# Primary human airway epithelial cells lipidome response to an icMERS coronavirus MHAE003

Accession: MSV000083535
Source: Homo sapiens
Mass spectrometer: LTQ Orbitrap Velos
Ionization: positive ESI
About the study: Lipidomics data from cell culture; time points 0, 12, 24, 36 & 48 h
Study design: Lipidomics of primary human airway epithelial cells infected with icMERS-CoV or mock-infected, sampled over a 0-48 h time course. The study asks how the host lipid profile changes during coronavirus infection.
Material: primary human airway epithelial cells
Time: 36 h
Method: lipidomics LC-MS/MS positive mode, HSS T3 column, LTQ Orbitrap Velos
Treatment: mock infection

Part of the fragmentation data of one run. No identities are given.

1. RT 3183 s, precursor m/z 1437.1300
Ion m/z	rel_int
916.777	6.08
915.718	89.60
746.822	8.50
732.657	100.00
719.774	4.02
705.692	54.93

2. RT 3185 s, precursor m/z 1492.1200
Ion m/z	rel_int
1433.265	5.50
1432.342	5.81
942.823	6.78
916.720	5.13
773.696	16.32
772.692	9.51
760.660	28.17
759.672	100.00
758.695	77.20
747.645	10.85
746.684	12.26
734.643	24.67
733.661	90.82
732.650	81.79

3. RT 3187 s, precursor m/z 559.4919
Ion m/z	rel_int
559.493	100.00
544.470	8.26
487.448	5.51
447.368	57.62
405.370	33.47
293.245	14.58
140.107	2.77

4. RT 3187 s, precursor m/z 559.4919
Ion m/z	rel_int
544.544	10.14
448.153	4.97
447.429	100.00
405.441	13.13

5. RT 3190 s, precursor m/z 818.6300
Ion m/z	rel_int
789.114	4.26
584.396	4.05
427.902	4.19
355.032	4.47
338.914	4.07
233.068	6.12
186.077	7.90
185.077	14.98
184.073	100.00
142.123	10.57

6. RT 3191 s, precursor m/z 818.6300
Ion m/z	rel_int
801.755	21.72
800.955	66.55
760.774	89.11
759.828	22.73
747.838	16.88
733.778	100.00
732.775	45.75
677.570	28.81
633.733	67.33
632.767	17.47
631.672	29.25
518.379	27.93
309.387	13.04
184.128	56.30

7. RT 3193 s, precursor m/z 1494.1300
Ion m/z	rel_int
1434.303	15.03
775.741	9.91
774.717	13.90
773.701	10.66
761.684	51.17
760.704	100.00
759.727	89.94
758.667	38.43
748.700	12.16
747.695	13.22
735.683	50.88
734.702	92.92
733.681	84.33
732.687	38.99

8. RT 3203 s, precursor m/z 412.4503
Ion m/z	rel_int
396.335	9.41
385.148	6.99
384.448	31.66
371.395	10.18
357.921	10.58
357.258	100.00
328.383	8.65
322.380	10.29
298.356	9.92
297.244	36.64
276.260	6.12
269.239	18.60
233.225	11.00
198.140	10.70

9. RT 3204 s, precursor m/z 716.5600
Ion m/z	rel_int
575.574	45.17
574.604	20.89
573.639	5.16
184.058	100.00

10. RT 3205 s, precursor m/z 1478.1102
Ion m/z	rel_int
1419.299	6.81
941.917	5.07
903.721	4.88
772.688	12.72
760.740	4.68
758.685	100.00
746.743	7.72
745.729	4.78
744.563	5.54
734.677	9.61
733.727	5.45
732.758	5.26
720.705	73.29
719.989	4.25

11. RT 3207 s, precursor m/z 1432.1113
Ion m/z	rel_int
1397.233	6.29
1373.620	10.83
883.718	100.00
882.721	30.76
857.693	99.46
856.695	52.49
762.660	6.88
760.660	19.97
759.763	55.27
758.713	25.24
742.739	12.68
732.703	9.94
727.361	7.98
308.134	47.58

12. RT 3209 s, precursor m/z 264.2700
Ion m/z	rel_int
247.134	40.58
237.222	6.82
229.252	17.02
221.272	24.73
207.241	16.76
204.149	28.25
178.134	14.75
167.194	11.41
165.929	7.76
165.101	9.13
152.173	28.17
149.079	10.68
132.157	100.00
121.129	8.28

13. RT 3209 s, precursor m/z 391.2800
Ion m/z	rel_int
373.420	31.13
279.172	97.61
261.007	18.27
166.985	22.67
149.046	100.00
137.155	5.20
113.117	34.52
71.099	12.94

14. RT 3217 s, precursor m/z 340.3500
Ion m/z	rel_int
323.390	34.98
322.348	100.00
312.339	15.47
298.357	11.09
268.328	6.56
266.297	19.43
256.167	6.92
248.309	10.97
223.271	10.29
153.184	9.15
150.130	6.79
137.173	12.95
135.173	14.48
109.127	28.64

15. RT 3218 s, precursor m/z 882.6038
Ion m/z	rel_int
865.951	68.46
864.949	93.21
829.913	57.86
824.785	66.26
794.975	52.05
781.140	62.26
769.870	84.81
707.789	54.49
696.697	100.00
571.541	53.17
561.624	70.61
460.565	65.87
364.071	62.65
308.184	52.54

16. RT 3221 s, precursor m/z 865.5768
Ion m/z	rel_int
847.825	4.01
734.677	100.00
733.665	31.49
732.676	10.31
605.649	7.54

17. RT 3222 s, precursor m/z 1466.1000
Ion m/z	rel_int
1406.322	5.15
916.820	4.37
759.767	4.34
748.780	7.15
747.727	12.15
746.745	9.17
734.680	33.15
733.697	100.00
732.682	75.88
707.680	4.78
706.747	4.27

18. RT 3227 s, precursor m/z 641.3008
Ion m/z	rel_int
624.262	100.00
622.975	9.20
585.506	7.43
368.449	13.21
340.064	21.86
267.310	65.19

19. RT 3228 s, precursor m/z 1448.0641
Ion m/z	rel_int
1389.435	9.94
899.959	8.35
758.734	75.00
746.779	9.03
734.657	9.31
733.726	29.54
732.817	55.13
732.210	10.05
730.795	17.70
729.670	9.88
716.702	100.00
715.776	32.57
714.800	23.51
690.750	21.80

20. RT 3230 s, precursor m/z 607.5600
Ion m/z	rel_int
589.824	5.13
551.437	100.00
550.480	24.76
533.710	6.05
532.648	10.04
322.377	10.81
321.326	4.96
268.305	13.11
267.298	20.26
266.317	43.86
265.293	39.62
249.297	5.24
248.285	7.87
247.270	8.39

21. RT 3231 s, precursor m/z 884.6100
Ion m/z	rel_int
866.844	63.23
826.700	50.59
824.689	64.21
767.735	20.52
744.677	33.20
743.678	28.34
690.758	32.18
629.814	42.90
605.745	28.61
602.460	20.36
587.775	20.65
559.393	24.45
549.757	23.88
342.400	100.00

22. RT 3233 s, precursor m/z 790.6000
Ion m/z	rel_int
732.674	25.22
605.653	100.00
604.648	13.33
603.614	11.64
309.278	4.35
184.088	6.85

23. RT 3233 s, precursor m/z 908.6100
Ion m/z	rel_int
891.708	10.18
890.959	24.00
889.913	11.60
876.786	20.50
873.021	17.08
848.370	13.22
795.738	12.52
768.677	9.67
723.916	12.37
722.699	90.28
714.663	24.13
601.702	13.22
584.719	100.00
581.732	14.77

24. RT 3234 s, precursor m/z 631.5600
Ion m/z	rel_int
614.627	23.95
613.699	8.15
575.644	5.38
343.335	60.16
342.356	100.00
341.323	52.05
293.259	6.21
272.320	4.98
271.296	5.02
265.249	5.02

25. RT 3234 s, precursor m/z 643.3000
Ion m/z	rel_int
626.348	100.00
625.632	29.44
624.445	7.26
342.036	19.87
341.111	4.00
340.096	4.23
269.230	16.27
268.217	17.76
267.244	40.23

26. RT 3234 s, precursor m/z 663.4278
Ion m/z	rel_int
607.394	22.18
551.329	44.24
550.312	4.64
522.523	100.00
495.265	35.82
439.203	4.32
309.275	6.98
308.266	11.15
307.262	17.36
184.073	10.09

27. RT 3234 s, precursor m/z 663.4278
Ion m/z	rel_int
645.749	7.47
645.061	7.04
607.495	100.00
606.560	21.55
551.431	9.12
533.465	4.46
522.649	73.93
308.277	4.62
307.309	12.10

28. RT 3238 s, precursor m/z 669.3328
Ion m/z	rel_int
652.597	24.72
651.683	100.00
650.725	51.42
613.510	98.00
612.626	21.31
611.782	12.12
609.731	17.29
571.624	15.91
566.628	12.45
557.534	13.35
552.800	15.49
545.623	16.30
544.620	12.54
538.748	16.30

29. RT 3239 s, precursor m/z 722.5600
Ion m/z	rel_int
598.606	15.00
597.610	19.60
185.068	19.54
184.079	100.00

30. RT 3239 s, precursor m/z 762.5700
Ion m/z	rel_int
187.081	5.59
186.078	26.93
185.077	24.44
184.073	100.00

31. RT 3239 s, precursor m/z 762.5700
Ion m/z	rel_int
744.728	5.47
577.624	100.00
187.194	4.62
186.089	22.73
185.095	18.64
184.097	59.18

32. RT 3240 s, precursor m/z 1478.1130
Ion m/z	rel_int
1421.309	5.44
1420.375	8.18
904.832	5.25
773.834	13.56
772.717	8.94
760.729	29.79
759.712	100.00
758.681	63.28
735.696	10.20
734.760	11.15
722.677	20.09
721.696	79.83
720.724	72.17

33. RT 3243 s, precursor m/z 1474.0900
Ion m/z	rel_int
1415.343	4.45
941.804	4.64
773.766	7.17
772.753	8.94
760.791	13.05
759.703	47.83
758.695	100.00
730.766	7.06
728.831	4.44
716.658	40.82
715.716	28.59
714.651	32.91

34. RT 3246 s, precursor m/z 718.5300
Ion m/z	rel_int
577.637	100.00
576.657	23.90
575.663	10.96
184.080	13.92

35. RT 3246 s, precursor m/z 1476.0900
Ion m/z	rel_int
941.568	21.41
785.817	16.64
784.584	14.54
773.761	18.52
760.657	51.22
759.695	100.00
758.646	74.66
743.744	19.06
732.779	21.46
718.662	71.88
717.736	94.58
716.640	26.61
715.910	26.71
690.666	17.81

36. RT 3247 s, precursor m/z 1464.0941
Ion m/z	rel_int
1405.339	4.76
941.748	7.51
915.683	6.47
772.658	4.96
759.729	6.84
758.683	29.69
746.754	13.46
732.686	100.00
720.742	4.10
706.645	20.52
705.704	7.98
704.728	5.18

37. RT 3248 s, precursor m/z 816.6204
Ion m/z	rel_int
798.548	4.33
759.946	4.04
758.679	43.07
718.740	5.03
631.743	100.00
630.714	17.29
629.745	8.47

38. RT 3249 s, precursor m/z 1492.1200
Ion m/z	rel_int
1432.254	6.73
942.769	6.43
941.826	5.97
916.741	6.56
773.711	14.89
772.750	11.86
760.728	22.38
759.708	100.00
758.708	83.84
747.719	11.33
746.716	10.64
734.725	23.65
733.714	87.35
732.739	75.49

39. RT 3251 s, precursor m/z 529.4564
Ion m/z	rel_int
512.527	5.59
511.597	27.25
473.374	16.02
412.472	100.00
217.212	4.28

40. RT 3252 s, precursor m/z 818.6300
Ion m/z	rel_int
800.969	17.09
760.864	12.38
759.657	8.95
633.804	25.81
632.676	4.64
631.786	6.77
606.676	4.62
605.651	4.27
184.081	100.00

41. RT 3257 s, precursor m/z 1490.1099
Ion m/z	rel_int
1431.281	6.19
941.761	6.12
915.752	4.26
772.664	14.31
758.650	100.00
746.778	12.81
732.627	88.82

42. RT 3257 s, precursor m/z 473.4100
Ion m/z	rel_int
473.413	16.91
455.407	47.88
454.403	19.46
361.192	12.11
342.373	30.69
177.091	35.13
149.060	6.59
132.138	100.00
123.116	4.75

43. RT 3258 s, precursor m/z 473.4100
Ion m/z	rel_int
455.516	33.18
454.527	41.26
417.344	21.79
361.339	100.00
360.367	65.09
249.213	19.21
248.174	23.29
247.174	16.47
177.056	7.64
137.020	17.49
136.049	17.37
135.004	45.95
132.104	17.26

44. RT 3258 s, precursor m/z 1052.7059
Ion m/z	rel_int
1035.844	5.75
1034.859	100.00
890.923	8.45
872.846	12.95
566.667	5.16
548.668	35.72
309.297	14.76
269.314	14.64

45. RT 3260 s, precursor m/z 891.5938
Ion m/z	rel_int
873.667	11.52
832.843	4.37
760.682	100.00
759.785	29.39
758.802	8.84
631.704	17.99
583.492	4.19

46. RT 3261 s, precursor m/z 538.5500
Ion m/z	rel_int
521.565	100.00
520.793	97.53
505.204	11.18
482.455	6.33
310.385	4.29
283.056	5.68
282.185	4.83

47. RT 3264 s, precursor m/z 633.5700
Ion m/z	rel_int
615.668	22.78
577.566	28.97
559.601	31.98
349.304	67.82
348.326	100.00
347.309	52.48
293.303	20.36
292.241	57.56
291.197	41.65
274.241	12.79
268.234	22.20
267.269	21.16
192.200	12.02
175.144	10.94

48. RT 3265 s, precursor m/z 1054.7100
Ion m/z	rel_int
1036.999	100.00
1036.119	10.41
892.815	12.63
891.849	8.23
874.849	19.54
873.849	5.51
730.780	7.06
697.895	8.68
575.718	5.50
568.522	6.38
550.712	23.30
549.649	26.56
498.477	6.21
452.364	5.44

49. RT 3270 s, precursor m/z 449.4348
Ion m/z	rel_int
431.516	100.00
393.427	17.35
379.414	17.60
365.385	26.81
351.365	20.02
337.362	21.29
323.326	30.52
309.316	30.93
295.271	22.06
281.280	28.08
267.273	25.73
253.237	18.80
239.214	20.50
225.203	19.64

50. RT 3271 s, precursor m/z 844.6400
Ion m/z	rel_int
826.769	47.02
786.697	59.03
784.729	8.74
768.745	13.78
759.769	39.75
758.900	23.91
659.719	100.00
657.724	12.54
632.744	9.45
631.671	11.83
603.654	11.05
246.112	11.88
185.060	11.68
183.992	64.01

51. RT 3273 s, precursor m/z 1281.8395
Ion m/z	rel_int
1264.080	60.25
1247.259	20.15
991.150	10.84
828.880	13.15
786.750	33.84
785.822	57.23
784.954	52.59
758.829	100.00
742.656	17.93
741.722	20.56
741.032	5.07
666.816	9.71
524.605	24.96
425.505	17.53

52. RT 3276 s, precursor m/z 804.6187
Ion m/z	rel_int
787.853	6.83
786.757	26.05
746.770	12.26
745.726	35.94
745.018	9.52
663.499	9.54
621.666	4.89
619.675	41.85
618.976	4.24
617.766	4.97
605.751	12.76
549.659	4.55
184.885	5.36
184.051	100.00

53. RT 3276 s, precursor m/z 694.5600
Ion m/z	rel_int
186.078	10.33
185.077	26.15
184.073	100.00

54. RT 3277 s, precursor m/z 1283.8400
Ion m/z	rel_int
1266.486	24.98
1224.208	13.00
1171.928	21.79
993.846	13.45
786.736	25.10
785.889	35.94
759.933	23.49
758.729	62.45
748.804	19.37
746.804	100.00
744.622	13.78
710.241	18.13
538.640	46.09
526.715	24.96

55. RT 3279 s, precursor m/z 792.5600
Ion m/z	rel_int
607.675	100.00
606.696	15.99
605.689	13.29

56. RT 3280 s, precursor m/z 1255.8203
Ion m/z	rel_int
1229.034	13.38
1226.403	16.99
1197.118	13.70
1170.058	27.93
1153.250	13.17
1144.168	85.89
1069.026	14.10
964.919	14.71
848.548	23.05
786.627	24.83
760.914	17.86
758.801	22.64
746.816	19.80
716.697	100.00

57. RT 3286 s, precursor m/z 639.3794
Ion m/z	rel_int
584.111	4.24
583.436	100.00
527.355	11.22
475.412	4.72
419.323	8.28
363.222	4.26

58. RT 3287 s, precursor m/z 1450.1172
Ion m/z	rel_int
1392.308	4.59
942.813	7.04
941.756	8.77
773.682	6.20
772.704	14.77
759.672	37.21
758.661	65.23
707.705	5.20
706.675	11.98
693.667	52.10
692.662	100.00

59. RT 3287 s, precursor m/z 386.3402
Ion m/z	rel_int
369.396	11.02
368.412	64.88
367.384	51.55
354.407	7.32
304.361	5.42
282.355	100.00
254.289	5.95
159.208	9.74
123.121	5.58

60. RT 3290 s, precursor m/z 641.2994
Ion m/z	rel_int
624.352	8.71
623.668	17.86
622.695	25.61
594.568	8.91
585.423	66.26
584.423	100.00
583.539	13.65
529.335	4.46
528.359	9.16
476.367	4.08
420.284	5.45
333.369	8.90
267.256	7.09

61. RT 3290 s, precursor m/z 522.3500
Ion m/z	rel_int
505.592	4.69
504.594	70.05
503.432	100.00
476.570	4.29
284.345	17.50
281.067	24.47
256.293	14.48
193.125	6.31
184.099	7.17
151.171	6.94
125.131	5.39
123.117	4.58

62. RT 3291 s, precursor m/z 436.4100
Ion m/z	rel_int
436.415	54.39
327.382	9.06
326.379	100.00
111.044	62.35

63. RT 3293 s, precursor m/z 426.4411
Ion m/z	rel_int
409.400	33.30
408.398	100.00
398.469	4.86
397.718	5.90
383.391	9.42
382.307	9.24
366.444	10.03
354.435	16.31
299.297	6.38
280.270	4.41
259.253	33.81

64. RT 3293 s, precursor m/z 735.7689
Ion m/z	rel_int
369.392	71.39
368.389	71.53
186.077	8.12
185.077	14.75
184.073	100.00

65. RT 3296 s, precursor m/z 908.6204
Ion m/z	rel_int
898.793	43.75
890.850	100.00
890.058	31.08
848.879	67.53
809.841	32.03
726.810	65.23
722.717	30.05
648.808	53.17
614.564	30.00
603.709	29.66
541.456	32.01
368.372	34.57
346.335	29.10
309.336	35.57

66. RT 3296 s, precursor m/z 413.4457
Ion m/z	rel_int
369.208	5.35
368.447	100.00

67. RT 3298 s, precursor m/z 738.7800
Ion m/z	rel_int
695.462	21.85
679.466	42.77
597.485	98.93
575.504	76.61
555.479	8.15
533.489	12.48
369.383	6.59
368.380	7.50
279.268	17.65
184.072	19.03
164.008	100.00
146.982	51.56
120.966	57.76
95.085	7.52

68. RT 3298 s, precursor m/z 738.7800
Ion m/z	rel_int
720.740	8.14
696.520	5.64
695.518	61.04
679.568	75.68
597.553	35.23
371.441	30.57
370.440	100.00
369.434	99.71
368.429	36.28

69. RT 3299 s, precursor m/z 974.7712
Ion m/z	rel_int
607.391	9.28
551.328	50.78
495.265	100.00
439.203	35.67
368.389	9.54

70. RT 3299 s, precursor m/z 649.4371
Ion m/z	rel_int
631.748	17.72
630.780	15.23
593.522	27.51
459.411	4.79
365.356	7.23
364.399	6.88
191.202	100.00
149.049	5.43
135.065	4.24

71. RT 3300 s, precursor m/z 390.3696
Ion m/z	rel_int
372.316	45.10
317.342	5.93
307.231	4.61
306.267	76.74
293.198	8.56
292.287	100.00
228.270	5.71
196.206	8.60
180.192	10.12
142.011	5.05
135.026	5.21

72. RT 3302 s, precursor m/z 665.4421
Ion m/z	rel_int
648.681	22.60
647.637	53.08
646.694	33.84
630.697	8.69
609.466	100.00
608.513	49.66
607.846	17.74
605.795	7.31
581.538	18.35
580.623	11.44
553.498	9.64
552.482	10.44
459.404	6.19
281.248	7.62

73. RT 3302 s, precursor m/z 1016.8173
Ion m/z	rel_int
861.314	6.84
575.491	8.64
567.633	7.42
540.560	8.83
407.690	6.77
368.384	12.32
356.433	7.32
352.351	7.74
309.279	100.00
283.264	19.54
281.247	84.77
211.152	6.92
95.087	6.52
95.050	7.98

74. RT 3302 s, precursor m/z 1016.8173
Ion m/z	rel_int
1000.083	19.02
998.887	17.65
985.056	14.59
982.176	12.50
904.882	11.26
828.977	12.98
649.563	16.92
607.556	17.79
442.317	28.03
441.391	13.10
308.756	19.98
307.334	10.46
283.253	9.58
281.312	100.00

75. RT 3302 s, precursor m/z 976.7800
Ion m/z	rel_int
553.335	7.29
552.332	12.67
551.328	4.42
497.271	10.94
496.269	22.81
495.266	12.37
440.207	8.75
439.203	5.64
309.279	100.00
281.248	98.97

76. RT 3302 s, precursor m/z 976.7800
Ion m/z	rel_int
609.502	85.06
608.531	100.00
607.532	35.82
553.421	15.37
552.431	23.80
551.418	7.54
496.345	5.26
309.306	17.90
281.306	14.23

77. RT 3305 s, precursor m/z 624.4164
Ion m/z	rel_int
607.602	22.86
606.685	77.83
605.691	7.37
589.757	5.31
579.555	5.61
568.393	100.00
567.400	19.06
566.623	16.09
564.863	4.01
561.736	5.05
512.336	8.64

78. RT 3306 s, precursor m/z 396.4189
Ion m/z	rel_int
379.432	9.00
378.430	16.13
341.064	10.61
340.417	100.00

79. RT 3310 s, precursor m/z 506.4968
Ion m/z	rel_int
489.259	6.67
488.551	100.00
268.322	8.04
250.947	6.88
250.317	90.67

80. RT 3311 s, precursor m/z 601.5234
Ion m/z	rel_int
583.670	30.43
582.710	10.54
545.572	22.44
527.583	35.14
339.354	38.36
321.319	41.88
319.303	74.91
265.275	100.00
263.273	52.67
247.267	23.50
245.243	27.15
163.197	13.84
149.138	16.73
135.110	14.59

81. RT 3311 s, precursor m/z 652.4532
Ion m/z	rel_int
552.332	4.69
551.329	22.27
496.269	18.38
495.266	100.00
440.208	12.55
439.204	81.10
383.141	15.05

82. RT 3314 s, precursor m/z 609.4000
Ion m/z	rel_int
591.698	10.87
590.740	14.35
553.422	100.00
552.448	43.62
551.519	4.25
497.352	10.97
496.353	7.20
309.299	4.92
267.253	5.57

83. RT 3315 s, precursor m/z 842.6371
Ion m/z	rel_int
824.916	9.31
784.712	18.77
657.772	100.00
656.848	8.15
655.713	5.80
184.090	11.98

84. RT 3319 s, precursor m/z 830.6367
Ion m/z	rel_int
813.750	7.87
812.757	50.20
772.782	15.04
771.744	55.76
770.885	14.65
759.915	6.53
743.661	11.90
647.746	12.71
645.671	100.00
644.791	14.07
631.710	8.42
575.646	17.24
564.707	7.04
184.052	36.89

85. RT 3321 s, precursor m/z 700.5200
Ion m/z	rel_int
682.610	32.13
681.625	10.92
392.315	7.95
391.312	11.90
390.325	7.54
366.264	52.83
365.284	100.00
364.285	72.46
337.269	15.77
336.269	25.20
335.270	14.25

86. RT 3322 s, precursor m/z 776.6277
Ion m/z	rel_int
187.081	6.56
186.077	26.64
185.077	25.51
184.073	100.00

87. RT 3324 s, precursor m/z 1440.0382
Ion m/z	rel_int
964.926	11.52
784.796	5.67
742.695	59.38
742.063	8.16
721.888	4.41
720.715	5.81
719.782	4.02
698.695	23.78
601.636	100.00
364.300	8.20

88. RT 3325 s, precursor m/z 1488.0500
Ion m/z	rel_int
1013.010	39.97
955.885	13.07
786.940	16.69
784.706	11.29
772.706	100.00
769.780	15.00
768.707	23.57
742.881	17.57
716.713	82.08
704.863	12.95
698.642	94.78
605.774	43.63
603.798	14.54
364.347	20.81

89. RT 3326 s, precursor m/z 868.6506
Ion m/z	rel_int
851.774	22.19
850.756	55.91
810.773	96.88
797.143	14.27
756.830	13.46
683.775	100.00
682.929	13.27
673.738	14.86
603.673	12.66
589.831	15.26
561.729	10.66
308.101	23.25
307.201	24.22
184.099	47.14

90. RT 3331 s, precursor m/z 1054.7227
Ion m/z	rel_int
1036.979	6.58
1022.951	4.15
892.792	34.06
730.726	20.64
568.677	100.00
550.770	28.10

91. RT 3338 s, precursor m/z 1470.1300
Ion m/z	rel_int
1410.320	4.13
918.762	7.16
750.698	4.14
749.718	14.61
748.722	12.87
736.658	24.93
735.682	100.00
734.722	84.67
